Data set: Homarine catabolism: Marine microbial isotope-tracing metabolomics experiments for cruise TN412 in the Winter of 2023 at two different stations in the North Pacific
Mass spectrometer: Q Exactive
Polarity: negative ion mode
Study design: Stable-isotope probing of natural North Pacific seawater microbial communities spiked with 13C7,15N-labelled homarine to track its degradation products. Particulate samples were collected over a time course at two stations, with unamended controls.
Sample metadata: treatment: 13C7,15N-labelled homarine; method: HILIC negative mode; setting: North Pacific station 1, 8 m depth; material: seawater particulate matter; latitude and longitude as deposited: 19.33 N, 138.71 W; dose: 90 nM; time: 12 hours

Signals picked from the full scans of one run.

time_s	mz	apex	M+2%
1427	195.088	4.1e4	-
1428	89.023	1.0e5	-
1428	133.059	9.8e4	-
1428	191.093	6.6e4	-
1428	112.027	5.1e4	-
1428	234.100	4.9e4	-
1428	78.958	4.7e4	-
1428	176.065	4.2e4	-
1429	115.029	1.1e5	-
1429	61.027	7.2e4	-
1429	156.056	6.8e4	-
1429	219.088	5.4e4	-
1429	80.024	5.3e4	-
1429	322.919	5.7e4	-
1430	198.956	6.5e4	-
1431	107.060	4.1e4	-
1432	61.004	5.6e4	-
1432	183.041	4.7e4	-
1432	117.091	4.0e4	-
1433	127.050	2.9e5	-
1433	117.020	9.9e4	-
1433	257.922	6.6e4	-
1433	83.993	5.9e4	-
1433	161.083	5.6e4	-
1433	144.019	5.1e4	-
1433	90.018	4.7e4	-
1433	114.038	4.4e4	-
1435	174.974	5.7e4	-
1436	230.068	6.0e4	-
1436	171.041	4.8e4	-
1437	81.045	5.1e5	-
1437	158.046	4.9e4	-
1437	165.049	4.7e4	-
1437	114.030	4.4e4	-
1438	126.030	2.5e5	-
1438	61.017	1.8e5	-
1438	238.949	1.2e5	-
1438	141.066	9.2e4	-
1438	255.233	8.6e4	-
1438	165.030	7.5e4	-
1438	93.019	6.5e4	-
1438	77.013	6.0e4	-
1439	121.051	4.3e5	-
1439	100.003	3.4e5	-
1439	102.019	1.8e5	-
1439	172.976	1.8e5	-
1439	117.019	1.2e5	-
1439	190.073	1.2e5	-
1439	142.061	7.5e4	-
1439	173.977	6.9e4	-
1439	151.070	6.7e4	-
1439	144.029	6.7e4	-
1439	310.904	5.3e4	-
1439	124.022	5.0e4	-
1439	117.030	4.9e4	-
1439	174.041	4.7e4	-
1440	301.905	5.9e4	-
1440	240.946	4.6e4	-
1441	192.077	8.3e4	-
1441	142.040	8.1e4	-
1441	304.921	8.0e4	-
1441	197.068	7.2e4	-
1441	157.061	5.8e4	-
1441	73.040	4.3e4	-
1442	115.075	3.1e5	-
1442	112.003	1.8e5	-
1442	214.080	1.3e5	-
1442	80.916	1.0e5	-
1442	166.025	9.2e4	-
1442	223.083	8.1e4	-
1442	196.072	7.8e4	-
1442	130.014	7.0e4	-
1442	204.089	6.0e4	-
1442	103.003	5.3e4	-
1442	588.801	4.8e4	-
1442	113.023	4.8e4	-
1442	230.105	4.4e4	-
1443	96.032	8.1e4	-
1443	124.003	4.9e4	-
1443	119.048	4.0e4	-
1444	365.884	1.0e5	-
1444	325.892	1.0e5	-
1444	112.998	6.0e4	-
1444	110.037	6.0e4	-
1444	122.071	4.4e4	-
1444	156.942	2.5e5	-
1444	143.107	1.6e5	-
1444	484.837	1.5e5	-
1444	590.803	1.1e5	-
1444	216.089	8.9e4	-
1444	610.799	8.2e4	-
1444	129.055	7.6e4	-
1444	88.039	6.2e4	-
1445	85.028	1.2e5	-
1445	451.852	9.3e4	-
1445	219.089	8.8e4	-
1445	112.014	7.8e4	-
1445	259.920	7.5e4	-
1445	103.029	6.8e4	-
1446	114.985	1.7e5	-
1446	201.078	1.5e5	-
1446	189.041	1.3e5	-
1446	207.052	9.0e4	-
1446	208.073	8.3e4	-
1446	95.060	8.2e4	-
1446	199.062	8.1e4	-
1446	106.016	7.7e4	-
1446	122.043	7.6e4	-
1446	188.046	7.3e4	-
1446	228.089	7.3e4	-
1446	206.068	7.0e4	-
1446	203.093	5.9e4	-
1447	226.054	1.6e5	-
1447	124.014	1.5e5	-
1447	172.062	1.2e5	-
1447	93.045	1.0e5	-
1447	232.084	1.0e5	-
1447	218.068	1.0e5	-
1447	164.065	9.4e4	-
1447	119.035	9.3e4	-
1447	186.078	8.8e4	-
1447	96.044	8.8e4	-
1447	102.055	8.3e4	-
1447	153.049	8.0e4	-
1447	173.083	7.9e4	-
1447	61.988	7.3e4	-
1447	153.041	7.2e4	-
1447	162.078	7.0e4	-
1448	96.056	1.6e5	-
1448	117.020	1.3e5	-
1448	200.057	1.2e5	-
1448	94.040	1.2e5	-
1448	99.027	9.8e4	-
1448	84.021	6.4e4	-
1449	222.915	2.3e5	-
1449	262.908	1.5e5	-
1449	188.057	1.4e5	-
1450	239.930	1.9e5	-
1450	206.937	1.9e5	-
1450	149.054	1.5e5	-
1450	284.906	1.1e5	-
1450	92.013	9.9e4	-
1451	284.407	1.3e5	-
1451	210.059	1.1e5	-
1451	121.003	7.4e4	-
1452	174.067	1.8e5	-
1452	398.870	1.4e5	-
1453	137.054	1.4e5	-
1453	82.974	9.3e4	-
1454	378.874	4.4e5	-
1454	357.885	2.6e5	-
1454	157.123	1.5e5	-
1454	61.998	1.3e5	-
1455	61.017	3.5e5	-
1455	73.028	3.0e5	-
1455	61.115	2.7e5	-
1455	458.859	2.7e5	-
1456	304.902	2.7e5	-
1456	376.881	2.1e5	-
1456	251.919	1.5e5	-
1457	549.319	4.3e5	-
1457	390.870	4.3e5	-
1457	496.337	4.0e5	-
1457	524.831	3.4e5	-
1457	291.895	2.4e5	-
1457	727.760	3.8e5	-
1457	124.971	2.8e5	-
1457	232.084	1.8e5	-
1457	527.831	1.8e5	-
1457	328.879	1.7e5	-
1457	217.073	1.6e5	-
1458	61.017	3.9e5	-
1458	158.035	3.2e5	-
1458	117.020	2.8e5	-
1458	121.029	2.4e5	-
1458	123.030	1.7e5	-
1458	149.054	1.7e5	-
1459	621.795	4.9e5	-
1459	159.067	3.6e5	-
1459	171.067	2.7e5	-
1459	167.046	2.1e5	-
1460	569.813	3.7e5	-
1460	109.003	2.6e5	-
1460	314.917	2.2e5	-
1460	168.961	1.6e5	-
1461	516.333	4.0e5	-
1461	337.888	3.3e5	-
1461	261.918	3.2e5	-
1461	344.878	2.5e5	-
1461	292.912	2.2e5	-
1461	188.057	2.1e5	-
1462	98.035	4.1e5	-
1462	158.008	4.0e5	-
1462	91.021	2.6e5	-
1462	92.049	2.0e5	-
1463	496.835	3.4e5	-
1463	87.044	3.3e5	-
1463	88.003	2.1e5	-
1463	485.854	1.6e5	-
1464	135.019	4.0e5	-
1464	674.778	3.8e5	-
1464	822.752	3.0e5	-
1464	852.718	2.8e5	-
1464	85.985	2.4e5	-
1464	473.860	2.3e5	-
1464	96.019	2.3e5	-
1465	789.739	3.2e5	-
1465	122.024	2.6e5	-
1465	159.030	2.0e5	-
1465	209.068	1.8e5	-
1465	123.780	1.8e5	-
1465	226.879	1.6e5	-
1466	549.818	4.4e5	-
1466	704.107	3.1e5	-
1466	147.030	2.4e5	-
1466	116.034	2.0e5	-
1467	602.304	4.1e5	-
1467	626.128	4.1e5	-
1467	190.062	2.4e5	-
1467	246.943	5.0e5	-
1467	269.928	4.7e5	-
1467	128.034	3.3e5	-
1467	87.019	3.1e5	-
1467	682.124	2.7e5	-
1467	190.073	2.2e5	-
1468	676.111	4.1e5	-
1469	183.983	4.7e5	-
1469	71.013	3.3e5	-
1469	230.947	2.8e5	-
1469	139.993	2.0e5	-
1471	177.947	5.2e5	-
1471	145.983	4.2e5	-
1471	739.427	3.7e5	-
1471	349.884	2.8e5	-
1471	363.887	2.7e5	-
1472	792.243	4.9e5	-
1472	760.092	3.9e5	-
1472	754.752	3.9e5	-
1472	190.943	3.8e5	-
1472	305.920	3.1e5	-
1472	213.073	2.4e5	-
1472	204.970	1.7e5	-
1473	845.225	5.2e5	-
1473	704.108	5.2e5	-
1473	480.853	5.1e5	-
1473	708.271	3.9e5	-
1473	199.955	2.9e5	-
1474	817.397	5.1e5	-
1474	833.741	4.6e5	-
1474	864.718	4.3e5	-
1474	873.378	3.9e5	-
1474	727.781	3.5e5	-
1474	800.771	3.4e5	-
1474	462.868	3.0e5	-
1474	85.985	2.6e5	-
1474	750.262	2.1e5	-
1474	157.123	1.9e5	-
1475	825.228	4.7e5	-
1475	100.039	4.2e5	-
1475	137.954	2.5e5	-
1475	81.990	2.5e5	-
1475	644.298	2.3e5	-
1475	167.057	2.3e5	-
1475	111.974	2.1e5	-
1476	431.868	5.2e5	-
1476	115.075	4.9e5	-
1476	150.962	4.8e5	-
1476	454.353	4.8e5	-
1476	754.417	4.6e5	-
1476	790.074	4.4e5	-
1476	710.117	4.4e5	-
1476	838.391	3.9e5	-
1476	789.780	3.2e5	-
1476	473.860	2.8e5	-
1476	61.017	2.6e5	-
1476	121.029	2.2e5	-
1476	61.001	4.6e5	-
1476	684.109	4.0e5	-
1476	855.725	3.6e5	-
1476	369.386	2.1e5	-
1476	195.052	2.0e5	-
1477	769.771	5.1e5	-
1477	767.749	5.0e5	-
1477	337.390	4.4e5	-
1477	758.784	4.3e5	-
1477	746.754	4.2e5	-
1477	129.030	3.9e5	-
1477	792.742	3.9e5	-
1477	237.932	3.6e5	-
1477	697.107	3.6e5	-
1477	245.959	3.4e5	-
1477	402.372	3.2e5	-
1477	159.030	2.9e5	-
1477	117.020	2.9e5	-
1477	315.902	2.4e5	-
1477	107.037	2.4e5	-
1477	417.895	2.3e5	-
1478	377.902	4.0e5	-
1478	123.970	3.3e5	-
1478	128.980	3.1e5	-
1478	115.039	2.2e5	-
1479	343.897	5.0e5	-
1479	705.799	4.8e5	-
1479	689.446	4.4e5	-
1479	732.429	4.1e5	-
1479	788.087	4.0e5	-
1479	155.964	3.6e5	-
1479	93.033	3.3e5	-
1479	795.412	3.2e5	-
1479	315.402	3.1e5	-
1479	390.372	2.9e5	-
1479	574.820	2.8e5	-
1479	261.918	2.7e5	-
1479	359.892	2.6e5	-
1479	102.989	2.4e5	-
1480	610.825	4.9e5	-
1480	897.706	4.5e5	-
1480	527.831	3.8e5	-
1480	270.929	3.6e5	-
1480	569.814	3.4e5	-
1480	768.084	2.9e5	-
1481	747.788	3.3e5	-
1481	101.988	3.3e5	-
1481	602.806	2.7e5	-
1482	304.404	3.0e5	-
1482	90.019	2.7e5	-
1482	92.049	2.2e5	-
1483	516.333	4.7e5	-
1483	112.003	4.2e5	-
1483	485.855	3.0e5	-
1483	101.023	2.2e5	-
1484	112.998	1.9e5	-
1484	167.960	1.8e5	-
1484	78.918	1.1e5	-
1485	727.759	4.4e5	-
1485	674.778	4.2e5	-
1485	463.850	2.6e5	-
1485	138.019	2.0e5	-
1485	304.902	1.8e5	-
1485	84.027	4.4e5	-
1485	390.871	3.0e5	-
1485	83.000	2.4e5	-
1485	61.988	1.6e5	-
1485	210.059	1.6e5	-
1486	524.831	4.1e5	-
1486	357.885	2.4e5	-
1487	419.868	1.8e5	-
1487	141.001	1.3e5	-
1488	291.896	1.6e5	-
1489	239.930	1.8e5	-
1489	590.803	1.7e5	-
1490	101.035	4.1e5	-
1490	116.034	3.1e5	-
1490	458.859	1.9e5	-
1490	215.074	1.3e5	-
1490	80.024	1.2e5	-
1490	85.998	1.2e5	-
1490	107.011	1.1e5	-
1490	169.051	7.0e4	-
1491	378.874	3.5e5	-
1491	313.903	2.2e5	-
1491	262.908	1.5e5	-
1491	184.036	1.2e5	-
1491	198.078	8.0e4	-
1492	112.998	1.2e5	-
1492	164.065	9.4e4	-
1492	122.071	7.7e4	-
1493	61.027	6.6e4	-
1495	157.123	1.3e5	-
1495	68.997	5.9e4	-
1496	87.008	3.8e5	-
1496	61.988	1.2e5	-
1496	99.008	1.3e5	-
1496	103.014	8.1e4	-
